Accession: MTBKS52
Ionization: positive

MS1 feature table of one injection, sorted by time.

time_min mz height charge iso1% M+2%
13.64 291.113 2.4e1 - - -
13.64 973.461 2.2e1 - - -
13.65 271.095 5.6e1 - - -
13.65 578.192 5.3e1 1 34 -
13.65 512.222 4.1e1 - - -
13.65 542.182 3.7e1 - - -
13.65 1019.451 3.0e1 - - -
13.65 580.217 2.9e1 - - -
13.65 528.334 2.9e1 - - -
13.65 948.544 2.6e1 - - -
13.66 540.188 7.5e1 - - -
13.66 507.260 3.5e1 - - -
13.66 527.243 2.6e1 - - -
13.67 290.609 8.5e1 - - -
13.67 537.189 6.2e1 - - -
13.67 947.524 4.6e1 - - -
13.67 1009.493 2.0e1 - - -
13.67 917.519 5.2e1 - - -
13.67 543.180 2.4e1 - - -
13.67 1503.736 2.1e1 - - -
13.68 685.120 2.5e1 - - -
13.68 673.436 2.4e1 - - -
13.69 641.115 2.4e1 - - -
13.70 534.286 5.2e1 - - -
13.70 633.412 3.1e1 1 61 -
13.71 243.887 3.0e1 - - -
13.71 615.411 2.8e1 - - -
13.72 580.206 2.4e1 - - -
13.72 101.072 2.2e1 - - -
13.72 140.995 2.8e1 - - -
13.74 512.228 2.0e1 - - -
13.75 333.144 2.0e1 - - -
13.76 336.329 8.4e1 - - -
13.77 482.325 2.7e1 - - -
13.78 337.273 6.8e1 1 30 -
13.78 607.256 4.4e1 - - -
13.78 482.315 2.9e1 - - -
13.78 376.318 2.8e1 - - -
13.78 418.243 2.3e1 - - -
13.79 747.424 6.5e1 - - -
13.80 545.388 4.3e1 - - -
13.81 417.242 7.6e1 - - -
13.81 563.392 2.5e1 - - -
13.81 600.409 2.5e1 - - -
13.81 271.093 2.5e1 - - -
13.81 781.361 2.3e1 - - -
13.81 691.410 2.3e1 - - -
13.82 341.362 2.6e1 - - -
13.82 284.911 2.0e1 - - -
13.83 417.236 6.6e1 - - -
13.83 633.418 3.4e1 - - -
13.84 141.960 2.8e1 - - -
13.85 139.990 8.5e1 - - -
13.86 457.239 3.8e1 - - -
13.87 280.266 3.5e1 - - -
13.87 245.886 2.6e1 - - -
13.87 145.958 2.6e1 - - -
13.88 600.428 2.7e1 1 37 -
13.89 263.242 3.4e1 1 18 -
13.89 223.994 2.3e1 - - -
13.90 182.966 3.1e1 - - -
13.94 241.886 2.0e1 - - -
13.97 100.012 2.1e1 - - -
13.98 145.954 3.0e1 - - -
13.99 143.961 6.0e1 - - -
14.00 508.338 2.8e1 - - -
14.00 184.987 7.2e1 - - -
14.00 223.991 2.5e1 - - -
14.00 317.213 2.1e1 - - -
14.01 601.415 4.6e1 - - -
14.01 115.967 2.8e1 - - -
14.02 617.422 8.0e1 1 58 -
14.02 633.412 7.3e1 - - -
14.02 615.405 6.7e1 - - -
14.02 140.995 4.8e1 - - -
14.02 145.957 2.6e1 - - -
14.02 672.424 1.9e1 - - -
14.03 616.412 4.9e1 - - -
14.03 491.168 2.2e1 - - -
14.03 673.401 1.9e1 - - -
14.04 550.394 3.5e1 - - -
14.04 186.981 3.4e1 - - -
14.04 634.429 2.7e1 - - -
14.05 550.385 3.1e1 - - -
14.05 182.966 3.0e1 - - -
14.08 145.959 2.5e1 - - -
14.08 245.886 2.0e1 - - -
14.09 141.986 4.2e1 - - -
14.10 383.242 3.3e1 - - -
14.10 457.239 3.1e1 - - -
14.10 206.103 2.1e1 - - -
14.10 411.209 4.3e1 - - -
14.11 245.229 7.4e1 - - -
14.12 140.995 3.6e1 - - -
14.12 142.990 2.1e1 - - -
14.12 399.310 2.0e1 - - -
14.15 101.071 2.2e1 - - -
14.16 186.977 2.5e1 - - -
14.16 165.989 2.1e1 - - -
14.16 374.300 8.8e1 - - -
14.16 141.979 4.1e1 - - -
14.16 284.914 2.5e1 - - -
14.16 225.044 2.5e1 - - -
14.16 457.232 2.5e1 - - -
14.16 375.309 2.5e1 - - -
14.18 261.222 7.5e1 - - -
14.18 610.368 4.1e1 - - -
14.18 195.138 2.6e1 - - -
14.18 109.102 2.4e1 - - -
14.18 309.097 2.3e1 - - -
14.18 245.878 2.0e1 - - -
14.18 262.230 1.9e1 - - -
14.19 261.226 5.8e1 - - -
14.19 435.079 3.0e1 - - -
14.20 417.248 3.0e1 - - -
14.22 779.460 2.0e1 - - -
14.23 867.316 6.7e1 - - -
14.23 668.382 5.6e1 - - -
14.23 767.882 2.7e1 - - -
14.23 631.409 2.0e1 - - -
14.24 425.287 5.2e1 1 31 -
14.24 869.306 4.9e1 1 66 -
14.24 1477.850 4.9e1 1 83 -
14.24 1449.899 4.7e1 2 176 -
14.24 725.410 4.7e1 - - -
14.24 1097.667 3.3e1 - - -
14.24 1577.786 3.3e1 1 97 -
14.24 696.440 2.6e1 - - -
14.24 768.889 2.4e1 - - -
14.25 749.420 7.8e1 - - -
14.25 691.407 7.0e1 1 42 -
14.25 505.354 5.6e1 - - -
14.25 1449.875 5.2e1 2 159 -
14.25 253.181 4.6e1 - - -
14.25 1421.921 4.6e1 - - -
14.25 383.195 4.5e1 - - -
14.25 701.364 4.2e1 - - -
14.25 770.399 3.9e1 - - -
14.25 587.346 3.3e1 - - -
14.25 407.276 3.2e1 - - -
14.25 1422.906 3.2e1 - - -
14.25 569.329 3.1e1 - - -
14.25 720.444 2.6e1 - - -
14.25 1480.866 2.3e1 - - -
14.25 488.353 2.2e1 - - -
14.25 1124.120 2.0e1 - - -
14.25 179.147 2.0e1 - - -
14.26 806.387 8.6e1 - - -
14.26 765.393 7.4e1 - - -
14.26 726.403 5.0e1 2 45 -
14.26 737.930 3.9e1 - - -
14.26 1446.945 3.7e1 - - -
14.26 727.399 3.6e1 - - -
14.26 751.430 2.4e1 - - -
14.26 651.410 2.3e1 - - -
14.26 571.247 2.0e1 - - -
14.26 142.993 1.9e1 - - -
14.27 534.420 6.3e1 - - -
14.27 649.403 6.1e1 - - -
14.27 735.902 6.0e1 - - -
14.27 831.291 4.7e1 1 64 -
14.27 695.449 4.3e1 - - -
14.27 717.415 4.1e1 - - -
14.27 1439.950 3.6e1 - - -
14.27 1098.156 3.4e1 - - -
14.27 1452.888 2.5e1 - - -
14.27 507.177 2.2e1 - - -
14.27 386.191 5.3e1 - - -
14.27 487.344 5.2e1 - - -
14.27 812.541 4.5e1 - - -
14.27 661.336 3.8e1 - - -
14.27 243.890 2.6e1 - - -
14.27 1145.718 2.0e1 - - -
14.28 816.394 6.5e1 - - -
14.28 849.309 3.7e1 - - -
14.28 801.434 2.9e1 - - -
14.28 665.402 2.2e1 - - -
14.28 1122.626 2.1e1 - - -
14.28 803.384 2.1e1 - - -
14.29 764.382 6.9e1 - - -
14.29 253.178 3.8e1 - - -
14.29 754.509 3.3e1 - - -
14.29 381.241 2.4e1 - - -
14.30 513.394 6.9e1 1 42 -
14.30 1477.864 6.0e1 - - -
14.30 140.995 3.1e1 - - -
14.30 871.315 2.7e1 - - -
14.30 507.167 2.6e1 - - -
14.30 386.688 2.5e1 - - -
14.30 1481.842 2.1e1 - - -
14.30 625.326 2.0e1 - - -
14.31 619.421 5.3e1 - - -
14.31 1479.851 4.9e1 - - -
14.31 254.090 4.3e1 - - -
14.31 798.530 3.6e1 - - -
14.31 291.201 2.7e1 - - -
14.32 765.383 8.0e1 1 54 -
14.32 269.179 4.3e1 - - -
14.32 561.326 3.4e1 2 71 -
14.32 245.227 3.4e1 - - -
14.32 675.437 1.9e1 - - -
14.32 598.400 5.9e1 - - -
14.32 365.249 4.1e1 - - -
14.32 343.227 4.1e1 - - -
14.32 817.387 3.9e1 - - -
14.32 233.153 3.7e1 - - -
14.32 547.399 2.2e1 - - -
14.33 597.392 8.2e1 - - -
14.33 355.281 7.1e1 - - -
14.33 655.402 5.1e1 - - -
14.33 639.410 4.7e1 1 63 -
14.33 167.107 4.6e1 - - -
14.33 181.126 4.5e1 - - -
14.33 631.399 4.2e1 - - -
14.33 395.256 2.1e1 - - -
14.34 317.213 6.1e1 - - -
14.34 632.412 3.0e1 - - -
14.34 631.387 2.8e1 - - -
14.36 411.205 2.6e1 - - -
14.36 233.157 2.5e1 - - -
14.38 140.996 4.5e1 - - -
14.39 101.069 2.0e1 - - -
14.40 223.990 2.3e1 - - -
14.41 143.964 5.2e1 - - -
14.41 443.334 2.8e1 - - -
14.43 115.967 2.5e1 - - -
14.43 141.986 5.6e1 - - -
14.43 245.881 2.7e1 - - -
14.44 186.980 3.9e1 - - -
14.45 355.287 2.1e1 - - -
14.46 600.414 2.8e1 - - -
14.49 140.992 4.9e1 - - -
14.49 617.422 3.7e1 - - -
14.49 615.401 2.1e1 - - -
14.50 143.961 5.6e1 - - -
14.50 506.248 4.3e1 - - -
14.51 182.965 3.0e1 - - -
14.52 367.192 4.8e1 - - -
14.52 186.981 3.1e1 - - -
14.52 270.596 2.2e1 - - -
14.53 184.988 7.2e1 - - -
14.53 245.886 2.7e1 - - -
14.53 613.224 2.0e1 - - -
14.54 566.560 2.2e1 - - -
14.55 141.986 5.2e1 - - -
14.56 541.188 5.7e1 - - -
14.56 115.965 2.8e1 - - -
14.57 145.957 2.6e1 - - -
14.57 337.280 2.2e1 - - -
14.58 763.451 4.1e1 - - -
14.58 601.425 2.2e1 - - -
14.60 763.467 3.1e1 - - -
14.62 302.978 3.1e1 - - -
14.62 101.071 2.7e1 - - -
14.64 639.123 3.2e1 - - -
14.64 417.245 2.2e1 - - -
14.65 608.611 2.1e1 - - -
14.65 648.658 1.9e1 - - -
14.65 312.261 3.3e1 - - -
14.66 987.506 2.6e1 - - -
14.66 527.236 2.4e1 - - -
14.67 483.269 4.4e1 - - -
14.67 270.600 3.4e1 - - -
14.67 321.195 2.5e1 - - -
14.67 352.326 2.4e1 - - -
14.68 367.624 3.9e1 - - -
14.68 186.984 3.2e1 - - -
14.68 873.518 1.9e1 - - -
14.69 682.362 7.0e1 - - -
14.69 636.300 4.8e1 - - -
14.69 740.508 2.1e1 - - -
14.70 737.382 4.2e1 - - -
14.70 738.396 3.8e1 - - -
14.70 668.358 3.1e1 - - -
14.70 388.141 3.0e1 - - -
14.70 811.386 2.8e1 - - -
14.70 724.372 2.6e1 - - -
14.70 583.413 2.1e1 - - -
14.71 601.422 5.7e1 1 37 -
14.71 483.275 4.9e1 - - -
14.71 722.386 2.0e1 - - -
14.71 335.259 1.9e1 - - -
14.71 617.415 8.6e1 1 48 -
14.71 733.453 8.1e1 1 33 -
14.71 497.307 5.6e1 - - -
14.71 271.097 5.4e1 - - -
14.71 547.399 4.7e1 - - -
14.71 691.438 3.6e1 - - -
14.71 417.250 2.0e1 - - -
14.72 383.184 6.1e1 2 41 -
14.72 599.408 5.1e1 - - -
14.72 600.416 4.7e1 - - -
14.72 624.321 4.4e1 2 52 -
14.72 141.984 4.2e1 - - -
14.72 290.611 3.0e1 - - -
14.72 354.338 3.0e1 - - -
14.72 245.883 2.9e1 - - -
14.72 182.964 2.7e1 - - -
14.72 625.310 2.6e1 2 88 -
14.73 633.417 5.4e1 - - -
14.73 616.407 3.7e1 - - -
14.73 269.179 3.4e1 - - -
14.73 634.412 2.7e1 - - -
14.73 1021.462 2.4e1 1 67 -
14.73 580.223 2.3e1 - - -
14.73 431.234 2.3e1 - - -
14.74 384.180 2.6e1 - - -
14.74 966.547 2.1e1 - - -
14.74 291.612 2.1e1 - - -
14.75 314.281 3.7e1 - - -
14.76 506.258 8.3e1 - - -
14.76 508.274 3.0e1 - - -
14.76 967.552 3.0e1 - - -
14.76 510.494 2.4e1 - - -
14.76 639.125 2.9e1 - - -
14.77 302.977 4.8e1 - - -
14.77 494.475 2.6e1 - - -
14.77 1021.442 2.2e1 - - -
14.77 564.541 2.0e1 - - -
14.78 540.194 5.4e1 - - -
14.78 312.261 4.2e1 - - -
14.78 433.240 2.4e1 - - -
14.78 620.616 2.2e1 - - -
14.79 271.094 5.7e1 - - -
14.79 965.524 3.9e1 - - -
14.79 541.390 3.5e1 - - -
14.79 727.467 2.9e1 - - -
14.79 182.967 2.9e1 - - -
14.79 641.128 2.6e1 - - -
14.79 607.175 2.0e1 - - -
14.79 512.231 1.9e1 2 47 -
14.80 743.440 7.7e1 - - -
14.80 337.274 2.2e1 - - -
14.80 606.588 2.1e1 - - -
14.81 743.430 8.1e1 - - -
14.81 467.274 6.0e1 - - -
14.81 527.235 3.3e1 - - -
14.81 290.607 3.2e1 - - -
14.82 449.264 4.6e1 - - -
14.82 620.608 2.7e1 - - -
14.82 1023.457 2.5e1 - - -
14.82 691.450 3.9e1 - - -
14.82 534.495 2.5e1 - - -
14.82 590.557 2.5e1 - - -
14.82 466.433 2.1e1 - - -
14.83 691.440 3.1e1 - - -
14.83 376.323 2.9e1 - - -
14.83 559.394 2.6e1 - - -
14.83 562.536 2.5e1 - - -
14.84 689.488 5.6e1 - - -
14.84 302.981 4.8e1 - - -
14.84 455.222 3.3e1 - - -
14.84 354.334 3.1e1 - - -
14.84 506.471 2.7e1 - - -
14.84 852.548 2.2e1 - - -
14.84 574.542 1.9e1 - - -
14.85 506.254 8.3e1 - - -
14.85 540.186 4.4e1 - - -
14.85 989.531 3.6e1 1 36 -
14.85 696.365 2.8e1 - - -
14.85 508.485 2.6e1 - - -
14.85 695.364 2.3e1 - - -
14.85 496.479 2.3e1 - - -
14.86 454.229 7.3e1 2 38 -
14.86 527.433 5.0e1 - - -
14.86 485.289 4.4e1 - - -
14.86 543.196 3.7e1 - - -
14.86 687.130 2.6e1 - - -
14.86 290.612 2.5e1 - - -
14.86 1025.473 2.0e1 - - -
14.87 527.227 3.1e1 - - -
14.87 633.416 2.1e1 - - -
14.87 639.123 3.8e1 - - -
14.87 636.643 2.8e1 - - -
14.87 606.595 2.5e1 - - -
14.87 538.533 2.2e1 - - -
14.87 650.656 1.9e1 - - -
14.88 522.498 2.9e1 - - -
14.88 967.552 2.6e1 - - -
14.88 480.449 2.3e1 - - -
14.88 540.557 2.2e1 - - -
14.88 990.556 1.9e1 - - -
14.90 245.885 3.2e1 - - -
14.90 578.188 2.0e1 - - -
14.91 615.403 2.2e1 - - -
14.91 537.177 2.2e1 - - -
14.92 617.423 5.3e1 - - -
14.92 467.269 5.1e1 - - -
14.92 449.268 4.6e1 - - -
14.92 566.570 2.7e1 - - -
14.92 312.260 2.5e1 - - -
14.93 600.414 5.2e1 - - -
14.93 608.608 2.4e1 - - -
14.93 624.652 2.3e1 - - -
14.93 291.618 1.9e1 - - -
14.93 609.189 1.9e1 - - -
14.93 302.981 5.8e1 - - -
14.93 599.411 5.8e1 - - -
14.93 564.550 2.9e1 - - -
14.93 550.533 2.6e1 - - -
